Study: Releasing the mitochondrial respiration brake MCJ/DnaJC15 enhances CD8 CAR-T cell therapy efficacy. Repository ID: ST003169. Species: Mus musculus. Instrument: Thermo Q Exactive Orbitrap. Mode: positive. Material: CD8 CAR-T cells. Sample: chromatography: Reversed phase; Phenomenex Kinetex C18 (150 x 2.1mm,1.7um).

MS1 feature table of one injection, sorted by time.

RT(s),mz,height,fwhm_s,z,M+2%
64,154.967,8.4e4,55,-,-
64,98.514,5.4e4,2,-,-
64,95.044,5.8e4,12,-,-
64,246.165,5.0e4,2,-,-
64,262.165,4.3e4,2,-,-
64,83.038,1.1e5,15,-,-
64,384.089,4.5e5,2,1,9
64,326.100,4.1e4,2,-,-
65,91.028,2.3e5,9,-,-
65,157.998,5.2e4,6,-,-
65,328.116,5.0e4,3,-,-
65,142.962,3.6e4,36,-,-
65,102.536,1.0e5,44,-,-
65,203.139,8.1e4,2,-,-
66,74.531,5.8e4,11,-,-
66,374.204,3.7e4,2,-,-
66,157.999,3.6e4,2,-,-
66,151.097,3.1e5,2,1,-
66,162.998,9.5e4,45,-,-
66,168.123,6.0e4,2,-,-
66,111.020,8.8e5,8,-,-
66,459.209,1.7e5,2,1,-
66,257.968,9.8e4,45,-,-
66,178.123,4.6e4,2,-,-
66,235.049,4.4e4,2,-,-
67,187.058,5.2e4,2,-,-
67,343.450,4.4e4,15,-,-
67,84.081,6.7e4,2,-,-
67,102.553,5.2e4,41,-,-
67,370.126,7.1e4,2,-,-
67,310.140,6.1e4,2,-,-
67,83.517,5.4e4,16,-,-
67,326.100,3.9e4,2,-,-
68,94.045,5.3e5,10,-,-
68,135.102,5.1e4,2,-,-
68,204.089,3.6e4,4,-,-
68,329.930,4.4e4,4,-,-
69,154.990,5.0e5,34,1,-
69,204.027,9.7e4,2,-,-
69,232.980,6.1e4,2,-,-
69,171.993,3.7e5,49,-,-
69,176.032,4.8e4,2,-,-
69,182.985,9.8e5,12,-,-
69,247.943,7.9e4,35,-,-
69,68.994,1.3e5,31,-,-
69,247.177,4.6e4,2,-,-
70,191.081,1.2e5,2,-,-
70,158.008,4.1e4,2,-,-
70,109.023,1.2e5,32,-,-
71,77.999,1.9e5,41,-,-
71,187.960,4.4e4,42,-,-
71,157.999,3.7e4,4,-,-
71,97.515,2.4e5,43,-,-
71,91.028,2.2e5,15,-,-
71,82.537,1.1e6,25,-,-
71,145.035,9.6e5,21,-,-
72,337.602,5.7e4,8,-,-
72,94.045,5.2e5,9,-,-
72,123.040,6.4e4,52,-,-
73,247.167,1.6e5,3,1,-
73,159.965,9.1e4,49,-,-
73,199.988,3.2e5,50,-,-
73,217.155,7.0e4,2,-,-
73,74.032,5.1e4,9,-,-
73,166.097,4.9e4,3,-,-
73,90.507,3.9e5,4,-,-
73,90.009,2.7e5,20,-,-
73,100.112,1.5e5,3,-,-
73,157.999,3.7e4,8,-,-
73,282.910,4.8e4,29,-,-
74,343.605,7.1e4,21,-,-
74,223.013,4.2e4,28,-,-
74,131.974,1.5e5,44,-,-
74,233.100,4.7e4,4,-,-
74,156.966,1.7e5,56,-,-
74,90.028,4.7e4,6,-,-
75,190.993,4.0e4,49,-,-
75,139.982,6.9e4,53,-,-
75,186.956,8.3e5,6,-,-
75,150.014,6.1e5,24,-,-
75,233.967,3.6e4,36,-,-
76,199.997,2.5e5,42,-,-
76,349.609,6.8e4,10,-,-
76,118.528,2.1e5,38,-,-
76,73.532,5.3e5,51,-,-
76,90.009,2.6e5,15,-,-
76,99.011,4.4e4,22,-,-
76,181.986,5.9e4,41,-,-
77,176.013,5.5e5,26,-,-
77,167.013,2.6e5,61,-,-
77,143.997,1.1e5,61,-,-
77,247.129,4.2e4,2,-,-
77,82.537,1.1e6,34,-,-
77,112.528,5.9e4,24,-,-
77,367.150,8.5e4,4,1,-
77,355.612,5.7e4,3,-,-
77,185.983,3.7e4,39,-,-
78,113.964,9.3e5,44,-,-
78,110.522,1.6e5,26,-,-
78,101.060,4.8e4,14,-,-
78,130.967,2.9e5,56,-,-
78,249.939,4.9e4,28,-,-
78,104.009,4.7e4,29,-,-
78,82.022,1.4e5,46,-,-
78,149.988,3.6e4,34,-,-
79,182.985,1.1e6,7,-,-
79,186.956,8.3e5,1,-,-
79,178.991,4.1e4,56,-,-
80,202.078,7.9e5,11,-,-
80,88.509,2.5e5,36,-,-
81,99.034,4.4e4,30,-,-
82,83.536,1.2e5,47,-,-
82,183.988,6.0e4,36,-,-
82,110.542,1.7e5,52,-,-
83,151.035,1.7e5,58,-,-
83,202.078,7.9e5,2,-,-
83,99.044,6.0e4,26,-,-
83,141.959,1.0e6,43,-,-
83,84.081,1.3e5,10,-,-
83,128.019,4.7e4,56,-,-
83,182.962,4.3e4,56,-,-
84,148.977,1.8e5,56,-,-
84,112.520,3.7e4,4,-,-
85,159.969,2.7e5,44,-,-
85,139.963,6.6e4,43,-,-
85,120.081,7.4e5,3,-,-
86,70.013,9.2e5,24,-,-
86,202.078,7.8e5,2,-,-
86,126.972,7.0e4,46,-,-
86,209.981,5.0e4,35,-,-
86,209.092,4.9e4,3,-,-
86,149.060,4.8e4,3,-,-
86,380.149,6.8e4,4,-,-
86,121.084,6.3e4,3,-,-
86,157.084,4.1e4,3,-,-
86,130.008,8.4e5,16,-,-
86,125.986,5.0e5,61,1,-
86,99.531,3.0e5,56,-,-
87,145.035,8.9e5,5,-,-
87,92.522,8.9e4,39,-,-
87,182.985,8.5e5,8,-,-
87,184.961,6.1e4,55,-,-
88,97.992,5.7e4,46,-,-
88,145.035,8.0e5,11,-,-
88,111.020,8.0e5,4,-,-
89,147.031,6.2e4,49,-,-
89,237.087,6.1e4,3,-,-
90,236.939,1.2e5,49,-,-
91,83.039,4.5e4,13,-,-
93,158.118,4.4e4,5,-,-
93,111.020,7.0e5,3,-,-
93,90.028,4.8e4,8,-,-
93,204.089,3.6e4,5,-,-
93,219.134,5.9e4,2,-,-
94,110.522,7.0e4,2,-,-
94,174.128,5.9e4,63,-,-
94,124.039,4.9e4,41,-,-
96,90.009,1.0e5,7,-,-
97,301.186,3.7e4,3,-,-
98,100.076,2.2e5,49,-,-
98,344.215,5.2e4,65,-,-
99,110.522,6.7e4,7,-,-
99,186.956,8.5e5,20,-,-
99,234.079,6.1e4,4,-,-
100,176.972,3.2e5,56,-,-
100,112.520,3.8e4,5,-,-
101,186.956,8.8e5,5,-,-
101,99.512,1.0e6,19,-,-
101,303.884,6.4e4,23,-,-
101,409.482,5.4e4,1,-,-
101,322.993,4.9e4,12,-,-
101,254.949,4.4e4,48,-,-
101,83.039,4.0e4,8,-,-
101,327.787,6.9e4,1,-,-
101,327.586,6.4e4,1,-,-
101,409.231,4.8e4,1,-,-
102,204.967,7.9e4,25,-,-
102,155.070,4.6e4,31,-,-
102,194.118,2.1e5,2,-,-
102,227.983,5.6e4,48,-,-
102,240.181,2.8e5,2,1,-
102,210.113,7.1e4,2,-,-
102,212.149,4.1e4,2,-,-
103,340.116,1.7e5,2,-,-
103,90.507,6.0e5,8,-,-
103,149.956,9.6e4,10,-,-
103,549.078,1.1e6,1,2,-
103,220.118,4.3e5,2,1,5
103,231.084,1.7e5,2,-,-
103,203.139,1.1e5,2,-,-
103,242.100,6.9e4,2,-,-
103,209.102,6.4e4,2,-,-
103,380.377,5.9e4,1,-,-
103,384.115,4.8e4,1,-,-
103,206.139,2.5e5,2,-,-
103,312.132,2.4e5,1,3,-
103,496.241,2.4e5,1,1,-
103,228.121,1.7e5,2,-,-
103,572.822,1.2e5,1,-,-
103,200.603,1.2e5,2,-,-
